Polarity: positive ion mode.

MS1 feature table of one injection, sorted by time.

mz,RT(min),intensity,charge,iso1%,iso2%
491.171,13.67,1.5e1,-,-,-
335.267,13.67,1.5e1,-,-,-
186.987,13.67,3.2e1,-,-,-
617.423,13.67,1.9e1,-,-,-
186.981,13.68,3.3e1,-,-,-
435.263,13.68,2.1e1,-,-,-
141.000,13.69,4.0e1,-,-,-
539.200,13.69,3.8e1,-,-,-
616.416,13.69,1.7e1,-,-,-
336.327,13.70,2.9e1,-,-,-
158.962,13.70,2.7e1,-,-,-
101.073,13.70,2.2e1,-,-,-
337.283,13.71,6.0e1,-,-,-
336.333,13.72,4.4e1,-,-,-
113.968,13.72,3.7e1,-,-,-
599.420,13.72,2.3e1,-,-,-
277.223,13.73,1.9e1,-,-,-
141.984,13.74,4.1e1,-,-,-
223.994,13.74,3.9e1,-,-,-
158.965,13.75,3.1e1,-,-,-
156.994,13.75,1.7e1,-,-,-
115.968,13.76,3.5e1,-,-,-
145.957,13.76,2.3e1,-,-,-
144.990,13.76,1.4e1,-,-,-
182.968,13.77,5.2e1,-,-,-
141.961,13.78,4.4e1,-,-,-
615.425,13.78,1.7e1,-,-,-
154.968,13.78,1.5e1,-,-,-
243.891,13.78,2.6e1,-,-,-
545.392,13.79,2.6e1,-,-,-
165.993,13.82,2.5e1,-,-,-
117.965,13.82,1.9e1,-,-,-
634.432,13.82,1.7e1,-,-,-
137.966,13.83,1.8e1,-,-,-
600.431,13.83,2.0e1,-,-,-
468.394,13.83,1.8e1,-,-,-
601.437,13.83,1.6e1,-,-,-
497.312,13.83,1.6e1,-,-,-
241.889,13.85,3.2e1,-,-,-
489.359,13.85,1.6e1,-,-,-
